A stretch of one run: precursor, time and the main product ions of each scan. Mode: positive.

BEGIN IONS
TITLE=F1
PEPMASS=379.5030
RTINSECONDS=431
115.9589 95
133.9672 100
177.9779 40
229.9168 41
264.2628 28
326.9879 43
346.9883 29
356.0002 26
356.9941 46
366.9943 50
END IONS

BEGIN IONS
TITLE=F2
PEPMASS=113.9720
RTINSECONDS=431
81.9950 3
89.9506 3
90.9467 100
91.9445 4
98.9452 2
100.0013 3
100.9427 67
101.9398 2
108.9574 18
END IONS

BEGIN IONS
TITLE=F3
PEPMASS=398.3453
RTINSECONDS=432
113.9597 16
115.9589 92
133.9695 44
184.0715 18
247.9313 20
346.9937 17
356.9940 59
366.9987 100
368.0018 20
376.9998 93
END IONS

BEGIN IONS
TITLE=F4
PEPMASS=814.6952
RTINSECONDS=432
125.0002 4
184.0728 100
185.0751 7
811.6683 5
812.6713 4
814.6859 21
END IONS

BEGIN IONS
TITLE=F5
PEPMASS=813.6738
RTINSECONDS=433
124.9997 4
184.0731 100
185.0751 6
186.0791 2
811.6767 3
813.6855 26
END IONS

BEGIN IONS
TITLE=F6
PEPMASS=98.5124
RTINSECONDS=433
77.9980 14
86.0029 13
87.0034 100
88.0038 15
89.9409 5
89.9622 9
90.9480 12
91.9549 7
96.0090 26
96.9998 12
END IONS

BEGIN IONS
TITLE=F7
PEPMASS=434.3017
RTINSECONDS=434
184.0738 15
237.9905 11
256.0036 18
264.2655 25
424.2960 14
424.7942 13
425.2990 56
425.8009 25
426.3040 6
434.3032 100
END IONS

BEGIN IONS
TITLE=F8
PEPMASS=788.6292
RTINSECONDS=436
124.9981 3
184.0724 100
185.0770 4
785.6538 11
786.6521 5
END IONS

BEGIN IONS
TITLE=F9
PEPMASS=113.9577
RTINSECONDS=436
89.0029 3
90.9471 100
91.0003 3
91.9480 7
100.9431 56
108.9571 13
109.0106 3
END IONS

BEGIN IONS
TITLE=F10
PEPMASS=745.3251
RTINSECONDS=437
184.0729 35
185.0727 15
256.0060 17
425.7984 31
434.3064 100
434.8102 47
435.3000 53
436.2980 16
542.7780 14
570.3011 14
END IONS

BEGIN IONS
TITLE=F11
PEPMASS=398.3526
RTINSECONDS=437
115.9588 100
133.9695 53
184.0724 21
346.9920 22
347.9930 19
356.9952 76
366.9993 64
367.9962 15
377.0011 75
378.0036 22
END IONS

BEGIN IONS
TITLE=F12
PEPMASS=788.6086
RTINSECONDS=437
125.0001 4
184.0726 100
185.0749 6
729.9529 2
785.6528 10
786.6511 7
788.6148 36
END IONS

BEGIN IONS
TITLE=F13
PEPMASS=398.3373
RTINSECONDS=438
115.9598 100
133.9697 43
335.9927 16
346.9925 20
356.9950 51
357.9927 18
366.9994 55
367.9970 20
376.9998 61
378.0008 21
END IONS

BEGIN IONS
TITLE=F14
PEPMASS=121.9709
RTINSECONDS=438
90.9482 18
97.9589 8
99.9481 60
100.9413 9
107.9475 6
108.9603 5
109.9420 5
111.9720 5
113.9638 100
115.9420 14
END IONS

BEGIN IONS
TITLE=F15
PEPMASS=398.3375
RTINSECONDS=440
115.9585 100
133.9680 34
184.0744 29
346.9945 27
356.9938 72
357.9947 29
366.9995 83
368.0013 17
377.0027 100
378.0001 28
END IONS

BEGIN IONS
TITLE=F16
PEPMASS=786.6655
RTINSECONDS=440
125.0005 4
184.0725 100
185.0757 5
END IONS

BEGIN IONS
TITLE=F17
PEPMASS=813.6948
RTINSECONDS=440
86.0958 2
124.9995 4
184.0728 100
185.0764 5
811.6661 7
813.6853 41
END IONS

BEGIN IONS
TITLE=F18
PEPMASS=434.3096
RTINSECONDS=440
184.0727 15
196.9294 7
238.9942 6
256.0034 19
264.2664 15
424.2954 16
424.7925 12
425.2987 56
425.8003 25
434.3049 100
END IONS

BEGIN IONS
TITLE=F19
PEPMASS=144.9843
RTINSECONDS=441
103.9599 3
117.9772 2
121.9655 100
122.9700 3
123.8680 2
123.9620 5
131.9618 34
133.9579 5
144.9818 33
END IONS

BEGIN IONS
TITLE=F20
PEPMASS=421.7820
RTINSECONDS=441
107.0409 23
179.0503 21
184.0735 19
196.9314 20
337.1909 47
355.1904 100
356.1931 41
357.2116 27
375.2194 21
411.2811 83
END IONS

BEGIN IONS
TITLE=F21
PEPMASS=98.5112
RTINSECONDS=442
77.0016 8
77.9975 18
87.0043 100
88.0072 10
88.9531 6
90.9444 4
95.9910 7
96.0113 10
97.0087 6
END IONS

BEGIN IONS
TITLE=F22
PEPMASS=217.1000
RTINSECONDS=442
133.0658 5
133.9280 33
134.9320 3
135.9267 6
141.9568 5
151.9351 10
153.9367 5
169.9563 6
174.9545 12
217.1030 100
END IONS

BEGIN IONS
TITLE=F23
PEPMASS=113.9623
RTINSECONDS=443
90.9474 43
91.9474 1
100.9436 18
108.9561 3
113.9632 100
END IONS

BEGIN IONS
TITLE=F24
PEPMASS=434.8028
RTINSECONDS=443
184.0726 31
237.9904 22
256.0027 44
264.2688 21
424.3042 12
425.3005 96
425.8035 59
426.3009 13
433.2984 30
434.8057 100
END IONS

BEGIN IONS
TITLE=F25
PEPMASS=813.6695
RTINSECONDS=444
124.9991 4
184.0732 100
185.0759 5
811.6697 5
END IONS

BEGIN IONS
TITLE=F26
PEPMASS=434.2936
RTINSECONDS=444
86.0964 11
184.0731 50
237.9906 29
256.0034 42
264.2682 46
424.2975 26
424.8030 21
425.3005 100
425.8031 52
426.3051 23
END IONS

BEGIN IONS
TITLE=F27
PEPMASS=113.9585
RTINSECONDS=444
90.9474 100
91.9489 3
100.9432 59
108.9581 19
END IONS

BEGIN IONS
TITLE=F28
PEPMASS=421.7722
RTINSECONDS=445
184.0708 38
256.0055 74
335.1612 30
336.1728 27
337.1837 57
355.1936 100
357.2037 34
411.2830 81
411.7867 57
412.2874 28
END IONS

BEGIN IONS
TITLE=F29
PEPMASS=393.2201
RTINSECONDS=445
184.0742 22
309.1536 17
311.1674 33
327.1595 18
329.1779 100
330.1783 14
347.1856 67
348.1901 12
352.1934 12
370.1994 16
END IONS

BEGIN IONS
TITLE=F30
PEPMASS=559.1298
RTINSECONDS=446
184.0735 12
237.9935 11
256.0037 11
264.2765 14
424.2911 11
425.3054 12
433.3119 11
434.3056 100
434.8028 27
559.1304 69
END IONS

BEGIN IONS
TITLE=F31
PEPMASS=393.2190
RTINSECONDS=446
184.0719 26
311.1679 43
327.1581 19
329.1787 100
330.1759 21
331.1781 22
347.1876 88
352.1924 23
365.1945 23
370.2065 38
END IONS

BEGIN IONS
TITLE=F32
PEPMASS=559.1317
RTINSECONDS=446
256.0039 30
373.1092 16
424.7907 20
425.2995 23
433.3018 28
433.8020 18
434.3066 85
434.8000 29
435.3007 19
559.1263 100
END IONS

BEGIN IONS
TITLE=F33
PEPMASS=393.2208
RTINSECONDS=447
184.0719 26
311.1680 43
327.1623 27
329.1783 100
330.1821 17
347.1874 91
348.1947 23
352.1936 29
365.2016 15
370.2012 15
END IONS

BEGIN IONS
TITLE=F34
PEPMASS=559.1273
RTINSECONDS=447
184.0710 15
237.9974 15
256.0028 28
424.2891 13
425.2971 43
433.3020 23
434.3036 100
434.8069 30
435.3022 13
557.3993 17
END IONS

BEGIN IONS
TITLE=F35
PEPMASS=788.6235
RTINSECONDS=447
124.9975 3
184.0728 100
185.0772 8
785.6531 6
786.6508 5
788.6153 26
END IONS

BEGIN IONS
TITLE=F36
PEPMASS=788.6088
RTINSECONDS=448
124.9981 4
184.0730 100
185.0751 6
785.6544 10
786.5991 2
786.6583 5
788.6193 36
END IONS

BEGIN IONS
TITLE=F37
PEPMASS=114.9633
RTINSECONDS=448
74.9400 9
90.9476 100
91.9478 5
100.9430 51
102.9389 3
108.9569 25
114.9627 13
END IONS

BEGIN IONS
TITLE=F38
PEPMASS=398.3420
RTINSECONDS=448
115.9593 100
133.9701 36
151.9793 15
184.0719 24
346.9889 16
356.9898 44
366.9974 92
367.9991 15
377.0020 71
377.9977 21
END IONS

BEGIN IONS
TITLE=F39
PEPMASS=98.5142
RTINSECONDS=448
77.9996 28
85.9961 8
87.0047 100
88.0020 7
90.9436 13
96.0085 35
END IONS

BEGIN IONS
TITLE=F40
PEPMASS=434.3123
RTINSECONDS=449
184.0730 10
237.9917 7
256.0012 12
264.2684 9
424.2981 13
424.7946 8
425.2995 50
425.8000 20
426.3071 5
434.3058 100
END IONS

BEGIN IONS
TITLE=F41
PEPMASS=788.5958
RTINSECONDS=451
124.9996 5
184.0728 100
185.0764 7
785.6545 7
786.6563 4
END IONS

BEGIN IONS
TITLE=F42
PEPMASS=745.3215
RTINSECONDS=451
184.0728 29
264.2714 15
425.3080 11
433.2996 26
434.3059 100
434.8082 48
435.3065 21
435.8109 17
605.5507 10
622.0194 11
END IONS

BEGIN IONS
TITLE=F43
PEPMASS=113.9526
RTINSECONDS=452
89.9625 2
90.9482 100
100.0061 3
100.9429 46
101.9374 2
102.0041 3
108.0085 2
108.9572 13
END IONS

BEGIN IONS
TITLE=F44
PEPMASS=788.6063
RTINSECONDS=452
124.9975 5
184.0730 100
185.0754 4
785.6536 9
786.6570 6
END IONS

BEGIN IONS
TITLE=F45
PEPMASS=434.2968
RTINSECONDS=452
184.0720 31
214.9416 11
237.9902 15
256.0020 56
264.2661 38
265.2711 12
424.2968 21
425.2990 100
425.8035 78
426.3055 22
END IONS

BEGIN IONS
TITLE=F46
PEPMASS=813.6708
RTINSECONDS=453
124.9993 4
184.0728 100
185.0762 7
811.6665 7
END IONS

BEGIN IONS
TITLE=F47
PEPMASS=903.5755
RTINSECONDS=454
264.2668 17
273.9720 18
275.9680 20
629.3627 16
631.6228 16
874.5813 17
885.5555 13
886.5701 30
901.5849 13
903.5882 100
END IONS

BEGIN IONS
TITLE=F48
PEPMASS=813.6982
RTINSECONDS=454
124.9995 3
184.0727 100
185.0765 6
811.6714 6
END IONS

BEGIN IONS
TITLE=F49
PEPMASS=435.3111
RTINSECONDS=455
184.0718 31
256.0016 47
264.2662 30
424.2917 32
424.7931 17
425.2995 100
425.8012 63
426.2989 23
433.8055 17
435.3048 38
END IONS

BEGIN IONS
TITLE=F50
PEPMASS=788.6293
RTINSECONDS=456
124.9984 5
184.0728 100
185.0755 7
729.9398 2
785.6503 6
786.6600 5
END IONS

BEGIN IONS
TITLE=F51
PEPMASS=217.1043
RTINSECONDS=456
94.9026 8
97.0975 4
110.9124 3
133.9261 17
148.0620 4
151.9363 12
174.9618 7
192.9601 3
200.0670 4
217.1045 100
END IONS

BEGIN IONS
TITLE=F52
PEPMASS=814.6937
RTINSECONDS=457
124.9992 4
184.0725 100
185.0762 5
811.6711 4
812.6730 4
814.6907 20
END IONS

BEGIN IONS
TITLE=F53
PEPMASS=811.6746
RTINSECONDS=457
86.0957 2
124.9991 4
184.0730 100
185.0761 5
811.6702 6
END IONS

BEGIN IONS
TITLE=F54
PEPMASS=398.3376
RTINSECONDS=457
115.9591 93
133.9689 26
184.0735 24
247.9286 14
346.9919 28
356.9973 57
366.9970 100
367.9973 26
377.0008 78
377.9997 20
END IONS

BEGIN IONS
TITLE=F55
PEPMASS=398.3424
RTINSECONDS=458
115.9593 100
133.9698 53
229.9188 14
246.9228 16
247.9302 21
264.2638 16
356.9937 50
357.9944 17
366.9973 68
377.0028 91
END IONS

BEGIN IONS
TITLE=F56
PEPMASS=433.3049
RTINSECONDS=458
184.0735 61
237.9901 46
256.0026 81
264.2691 77
424.3009 41
424.7958 17
425.3011 100
425.8069 55
426.3054 20
433.3069 41
END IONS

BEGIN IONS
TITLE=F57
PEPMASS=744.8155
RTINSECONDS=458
184.0748 38
256.0042 19
264.2650 22
425.3011 15
425.8003 22
426.3050 15
434.3043 100
434.8076 84
435.3022 39
605.5466 22
END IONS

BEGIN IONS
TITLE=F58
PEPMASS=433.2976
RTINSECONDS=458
184.0736 33
196.9266 15
237.9921 27
256.0028 57
264.2679 43
424.2895 17
425.3014 100
425.7999 58
426.3062 15
433.3000 29
END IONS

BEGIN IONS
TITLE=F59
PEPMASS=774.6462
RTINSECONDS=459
104.1077 7
184.0735 100
186.0830 6
233.1901 4
434.8069 3
510.9805 4
552.7382 4
556.3863 4
631.5614 4
633.5848 6
END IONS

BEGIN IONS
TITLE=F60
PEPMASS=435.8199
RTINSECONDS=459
184.0719 21
237.9921 18
256.0020 36
264.2688 19
424.2930 16
425.2986 82
425.8008 28
426.3039 15
433.3024 17
434.3057 100
END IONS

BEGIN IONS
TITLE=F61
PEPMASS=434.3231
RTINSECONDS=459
184.0732 21
196.9276 6
237.9895 9
256.0041 21
264.2653 19
424.2961 29
424.7987 12
425.3000 100
425.8053 51
426.3058 18
END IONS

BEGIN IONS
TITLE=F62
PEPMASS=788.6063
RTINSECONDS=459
125.0006 6
184.0731 100
185.0762 5
785.6472 5
786.6566 3
788.6168 22
END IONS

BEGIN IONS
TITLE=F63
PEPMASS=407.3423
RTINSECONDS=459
86.0957 9
124.9981 9
132.9760 4
166.0643 7
184.0735 100
262.2577 6
264.2693 58
265.2708 12
289.1352 5
398.3411 9
END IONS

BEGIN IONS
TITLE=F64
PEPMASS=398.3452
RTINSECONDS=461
115.9593 100
133.9693 62
184.0749 35
295.9768 21
335.9913 23
356.9937 63
357.9938 16
366.9971 96
367.9987 20
377.0019 86
END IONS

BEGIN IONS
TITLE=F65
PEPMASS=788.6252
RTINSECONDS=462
125.0006 4
184.0725 100
185.0764 6
785.6545 2
786.6515 3
788.6194 19
END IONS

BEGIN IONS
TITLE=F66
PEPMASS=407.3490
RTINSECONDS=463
125.0012 12
184.0735 100
185.0740 6
186.0778 6
262.2532 12
264.2682 53
265.2720 8
398.3394 10
398.8522 4
405.2690 5
END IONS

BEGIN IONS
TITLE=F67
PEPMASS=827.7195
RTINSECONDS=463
124.9970 7
184.0719 100
185.0749 5
386.1157 4
505.6630 4
787.0238 5
791.2458 4
825.4894 4
825.6028 4
825.6894 12
END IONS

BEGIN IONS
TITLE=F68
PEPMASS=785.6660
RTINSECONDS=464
124.9996 3
184.0731 100
185.0758 8
END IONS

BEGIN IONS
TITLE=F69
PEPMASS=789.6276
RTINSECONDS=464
124.9998 5
184.0726 100
185.0746 8
785.6547 3
786.6570 3
787.6638 5
789.6194 13
END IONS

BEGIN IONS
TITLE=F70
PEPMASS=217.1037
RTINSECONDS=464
133.0521 6
133.9116 5
133.9293 10
135.9223 5
136.0871 5
141.0342 5
151.9374 7
174.9552 13
195.9653 5
217.1047 100
END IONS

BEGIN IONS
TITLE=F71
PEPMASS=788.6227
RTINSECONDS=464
184.0723 100
185.0733 5
785.6487 10
786.6527 6
788.6174 37
END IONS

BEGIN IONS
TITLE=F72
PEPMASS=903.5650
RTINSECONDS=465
264.2714 27
273.9726 21
291.9794 36
612.6000 13
826.4913 34
827.4997 12
885.5801 18
886.5604 15
901.5552 24
903.5762 100
END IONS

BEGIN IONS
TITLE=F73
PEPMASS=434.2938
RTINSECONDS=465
184.0726 30
237.9926 34
256.0027 64
262.2510 12
264.2672 51
424.2913 31
424.7949 20
425.3015 100
425.7993 66
426.3063 27
END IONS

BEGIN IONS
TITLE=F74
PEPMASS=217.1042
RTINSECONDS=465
133.9257 10
147.9543 2
149.9731 3
151.9377 20
158.0566 2
174.9116 3
174.9497 3
177.0767 2
196.9577 4
217.1061 100
END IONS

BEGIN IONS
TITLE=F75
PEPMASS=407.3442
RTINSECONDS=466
123.1200 7
184.0722 100
185.0750 6
262.2621 4
263.8892 4
264.2677 38
265.2694 8
398.3387 13
398.8363 7
399.8510 7
END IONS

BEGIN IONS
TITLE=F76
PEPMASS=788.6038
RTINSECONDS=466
184.0732 100
185.0759 6
785.6536 9
786.6094 2
786.6538 6
END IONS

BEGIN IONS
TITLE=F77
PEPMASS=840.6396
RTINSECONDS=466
124.9998 9
184.0720 100
264.2662 11
513.7341 6
516.8458 12
577.5233 7
782.8594 6
836.6689 9
837.6697 9
838.6439 6
END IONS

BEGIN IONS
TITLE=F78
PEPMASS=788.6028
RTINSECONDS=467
124.9982 3
184.0732 100
185.0754 7
785.6518 5
786.6638 3
END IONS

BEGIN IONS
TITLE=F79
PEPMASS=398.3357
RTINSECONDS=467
115.9589 100
133.9689 70
184.0745 20
247.9264 25
264.2713 22
325.9846 19
356.9956 49
366.9974 69
377.0010 35
378.0022 29
END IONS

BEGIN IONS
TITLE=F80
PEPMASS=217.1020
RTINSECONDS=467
133.9242 20
135.9270 8
151.9370 5
152.9283 3
156.0819 3
169.9456 3
189.8644 3
192.9563 2
195.9792 2
217.1050 100
END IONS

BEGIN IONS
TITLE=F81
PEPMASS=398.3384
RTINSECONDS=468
115.9596 56
133.9688 36
184.0730 31
264.2701 24
346.9908 26
356.9956 33
366.9965 100
367.9973 17
377.0000 91
378.0015 14
END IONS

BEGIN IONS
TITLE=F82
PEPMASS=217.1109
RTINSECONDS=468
80.9480 9
82.9473 11
114.9635 7
131.9785 7
133.9273 100
134.9271 9
151.9341 23
174.9566 9
192.9628 16
197.0992 10
END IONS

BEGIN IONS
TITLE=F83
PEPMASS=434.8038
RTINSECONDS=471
184.0739 27
237.9944 23
256.0008 41
264.2683 19
424.2936 21
425.3004 100
425.8038 45
426.3027 26
433.3014 21
434.8069 98
END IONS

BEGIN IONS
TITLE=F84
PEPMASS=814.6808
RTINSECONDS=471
124.9991 5
184.0727 100
185.0762 6
811.6693 4
812.6703 4
814.6866 24
END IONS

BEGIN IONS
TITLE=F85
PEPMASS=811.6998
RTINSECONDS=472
124.9992 4
184.0730 100
185.0765 5
END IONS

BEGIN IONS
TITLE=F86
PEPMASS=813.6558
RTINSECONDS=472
86.0969 2
124.9992 6
184.0732 100
185.0762 7
811.6684 4
END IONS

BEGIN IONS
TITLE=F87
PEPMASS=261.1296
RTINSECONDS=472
131.9606 5
154.9764 3
168.9270 5
170.9705 3
191.9523 3
215.9825 3
216.9439 3
261.1298 100
END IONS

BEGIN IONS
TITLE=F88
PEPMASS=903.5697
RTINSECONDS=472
184.0728 26
264.2721 40
273.9621 29
291.9772 18
507.3757 16
630.6109 14
631.6305 35
885.5701 44
901.5405 14
903.5717 100
END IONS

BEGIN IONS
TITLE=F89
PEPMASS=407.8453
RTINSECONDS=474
124.9995 9
184.0722 100
185.0773 9
262.2514 5
264.2681 69
265.2745 11
342.2726 5
377.0031 5
398.3328 5
398.8420 9
END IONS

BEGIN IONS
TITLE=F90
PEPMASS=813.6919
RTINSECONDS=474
124.9984 3
184.0724 100
185.0766 6
811.6657 6
813.6833 42
END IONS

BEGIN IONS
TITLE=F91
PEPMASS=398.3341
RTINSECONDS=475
115.9588 62
133.9689 35
184.0735 44
264.2679 22
336.9903 15
346.9908 30
356.9940 57
366.9965 58
376.0106 13
377.0013 100
END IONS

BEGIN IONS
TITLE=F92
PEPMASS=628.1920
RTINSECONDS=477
223.0635 35
225.0453 27
285.0078 21
297.0821 21
299.0606 30
355.0711 52
371.0988 100
372.0990 30
445.1158 24
625.0416 23
END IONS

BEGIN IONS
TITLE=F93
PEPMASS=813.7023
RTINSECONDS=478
124.9989 5
184.0729 100
185.0761 5
811.6718 5
END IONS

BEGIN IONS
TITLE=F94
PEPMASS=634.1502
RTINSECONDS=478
194.0077 12
223.0599 13
226.0385 17
288.0055 14
301.0611 11
359.0696 13
362.1780 12
374.1057 16
440.8597 18
634.1456 100
END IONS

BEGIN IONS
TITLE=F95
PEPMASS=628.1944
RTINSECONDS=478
223.0639 68
285.0065 49
297.0822 22
299.0626 47
355.0707 73
371.0998 100
372.1029 43
373.0960 27
445.1206 46
625.0362 56
END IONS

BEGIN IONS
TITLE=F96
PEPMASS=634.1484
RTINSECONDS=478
151.0503 10
237.9957 10
238.1169 10
337.2399 14
370.7332 10
371.9955 12
431.0116 11
630.6312 11
631.4823 12
634.1567 100
END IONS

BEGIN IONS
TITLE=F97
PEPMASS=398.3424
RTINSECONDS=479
115.9592 100
133.9706 29
184.0722 57
264.2695 28
356.9968 52
357.9928 16
366.9993 51
367.7705 20
377.0055 30
393.9704 20
END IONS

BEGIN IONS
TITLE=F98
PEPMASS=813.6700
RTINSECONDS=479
124.9997 4
184.0729 100
185.0763 6
811.6694 5
END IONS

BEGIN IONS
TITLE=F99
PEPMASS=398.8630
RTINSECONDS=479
115.9587 81
133.9690 33
184.0706 24
264.2668 21
346.9939 21
356.9938 87
366.9985 87
367.9980 34
377.0019 100
377.9962 26
END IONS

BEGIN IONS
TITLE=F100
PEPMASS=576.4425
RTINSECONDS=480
184.0712 22
237.9939 10
256.0020 15
264.2655 13
425.3027 12
433.3013 24
433.8015 11
434.3071 100
434.8065 76
435.3083 32
END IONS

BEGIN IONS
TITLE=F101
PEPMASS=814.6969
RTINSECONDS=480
124.9996 5
184.0730 100
185.0762 5
811.6691 3
812.6774 2
814.6862 14
END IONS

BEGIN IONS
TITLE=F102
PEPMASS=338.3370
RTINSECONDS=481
85.1004 63
109.1060 92
131.9312 75
178.9784 59
184.1613 61
283.1873 73
290.8855 82
321.3221 96
334.9001 63
336.1065 100
END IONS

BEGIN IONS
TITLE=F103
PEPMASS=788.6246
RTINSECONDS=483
124.9980 4
184.0724 100
185.0763 5
785.6473 8
786.6557 6
788.6175 33
END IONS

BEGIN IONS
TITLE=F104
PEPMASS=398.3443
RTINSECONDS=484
115.9585 100
133.9702 35
184.0717 37
264.2694 30
336.9915 24
356.9939 77
366.9963 73
367.9999 25
377.0027 98
377.9987 25
END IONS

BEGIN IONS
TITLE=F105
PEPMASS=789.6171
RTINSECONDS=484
86.0958 2
125.0011 4
184.0728 100
185.0739 7
785.6570 3
786.6520 5
787.6722 6
789.6244 16
END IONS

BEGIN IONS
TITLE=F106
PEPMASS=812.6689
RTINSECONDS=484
86.0958 2
124.9999 3
184.0727 100
185.0765 6
END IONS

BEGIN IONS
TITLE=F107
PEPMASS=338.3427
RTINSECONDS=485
135.1222 10
142.1268 10
163.1482 11
177.0605 13
256.2627 11
282.2766 11
292.1223 12
305.2364 10
321.3182 10
338.3434 100
END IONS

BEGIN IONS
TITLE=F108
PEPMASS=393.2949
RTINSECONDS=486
124.9927 8
155.0103 8
184.0741 28
239.2296 6
281.1744 13
301.2864 7
331.1798 8
375.1920 6
391.2057 8
393.2995 100
END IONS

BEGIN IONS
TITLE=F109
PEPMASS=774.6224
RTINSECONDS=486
124.9996 4
184.0734 100
185.0803 3
216.0281 3
263.0242 3
384.9630 3
605.4142 4
630.6302 5
633.5809 7
743.2629 3
END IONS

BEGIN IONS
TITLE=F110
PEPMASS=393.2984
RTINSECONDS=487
139.1490 2
149.0227 2
184.0718 12
236.2330 1
262.2472 3
264.2626 3
281.2127 2
301.2399 2
348.1539 2
393.2975 100
END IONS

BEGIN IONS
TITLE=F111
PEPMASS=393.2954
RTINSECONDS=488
138.1054 6
173.0835 6
184.0710 22
262.2503 6
264.2629 11
265.1350 6
282.0062 6
327.8515 5
385.8484 5
393.2991 100
END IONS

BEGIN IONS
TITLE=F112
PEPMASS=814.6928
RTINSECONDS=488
125.0002 4
184.0728 100
185.0758 6
811.6667 3
814.6880 14
END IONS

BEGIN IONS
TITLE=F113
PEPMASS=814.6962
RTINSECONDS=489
124.9993 4
184.0729 100
185.0756 5
811.6692 4
812.6773 2
814.6872 14
END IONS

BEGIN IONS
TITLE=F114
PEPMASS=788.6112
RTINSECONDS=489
86.0968 4
124.9975 5
184.0725 100
185.0741 4
785.6454 5
786.6680 2
788.6177 18
END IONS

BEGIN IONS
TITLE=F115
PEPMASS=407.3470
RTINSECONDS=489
86.0978 7
87.0989 7
124.9990 21
184.0747 100
185.0761 7
214.9233 6
264.2676 77
265.2687 18
398.3622 7
399.3435 7
END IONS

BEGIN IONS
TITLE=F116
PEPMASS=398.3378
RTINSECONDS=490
115.9592 100
133.9715 50
184.0728 33
247.9376 20
264.2690 39
316.9825 22
346.9859 18
356.9946 15
366.9931 41
376.9994 22
END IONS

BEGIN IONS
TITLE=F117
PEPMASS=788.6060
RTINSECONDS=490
124.9982 2
184.0729 100
185.0756 8
785.6635 4
786.6599 4
788.6169 27
END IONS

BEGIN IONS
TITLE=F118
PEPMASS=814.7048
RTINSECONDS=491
124.9992 6
184.0727 100
185.0763 6
811.6735 3
812.6737 2
END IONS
